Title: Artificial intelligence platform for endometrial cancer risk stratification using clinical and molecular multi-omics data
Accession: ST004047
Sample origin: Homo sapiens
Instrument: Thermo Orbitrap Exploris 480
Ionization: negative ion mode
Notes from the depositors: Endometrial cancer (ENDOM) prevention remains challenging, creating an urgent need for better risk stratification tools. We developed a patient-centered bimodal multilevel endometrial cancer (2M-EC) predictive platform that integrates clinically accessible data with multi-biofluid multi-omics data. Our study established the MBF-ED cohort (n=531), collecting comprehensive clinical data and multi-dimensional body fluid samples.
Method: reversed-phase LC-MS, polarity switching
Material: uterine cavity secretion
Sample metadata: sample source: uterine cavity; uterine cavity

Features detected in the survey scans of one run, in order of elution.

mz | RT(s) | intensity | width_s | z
887.564 | 627 | 3.6e6 | 7 | 1
720.497 | 627 | 2.3e6 | 4 | 1
507.351 | 627 | 1.0e6 | 5 | 1
96.960 | 628 | 2.8e6 | 7 | -
585.434 | 628 | 2.7e6 | 7 | 1
477.341 | 628 | 8.4e5 | 12 | -
762.541 | 629 | 4.6e6 | 6 | 1
810.528 | 629 | 2.9e6 | 10 | 1
817.537 | 629 | 2.5e6 | 22 | 1
685.528 | 629 | 1.7e6 | 7 | 1
736.524 | 629 | 1.6e6 | 5 | 1
759.565 | 630 | 1.1e6 | 6 | 1
116.921 | 631 | 5.3e6 | 9 | -
115.077 | 631 | 3.4e6 | 5 | -
494.375 | 631 | 2.8e6 | 14 | 1
743.487 | 631 | 1.2e6 | 8 | 1
881.518 | 631 | 1.1e6 | 6 | -
84.948 | 631 | 5.3e5 | 4 | -
845.530 | 632 | 3.8e6 | 6 | 1
830.497 | 632 | 2.6e6 | 5 | 1
113.926 | 632 | 2.4e6 | 12 | -
895.580 | 632 | 1.0e6 | 6 | 1
100.938 | 632 | 6.7e5 | 18 | -
391.358 | 633 | 2.1e6 | 5 | 1
82.947 | 633 | 8.2e5 | 4 | -
913.580 | 633 | 6.5e5 | 6 | 1
846.438 | 633 | 5.4e5 | 4 | 1
85.501 | 633 | 5.2e5 | 7 | -
866.591 | 633 | 4.0e6 | 13 | 1
792.555 | 633 | 2.3e6 | 13 | 1
91.059 | 633 | 7.7e5 | 7 | -
853.575 | 633 | 5.2e5 | 5 | 1
98.939 | 634 | 4.7e6 | 4 | -
116.921 | 635 | 4.9e6 | 3 | -
395.389 | 635 | 2.5e6 | 6 | 1
847.542 | 635 | 9.1e5 | 13 | 1
93.729 | 635 | 1.1e6 | 11 | -
821.530 | 636 | 5.3e6 | 11 | 1
89.024 | 636 | 2.0e6 | 13 | -
872.550 | 636 | 1.1e6 | 5 | 1
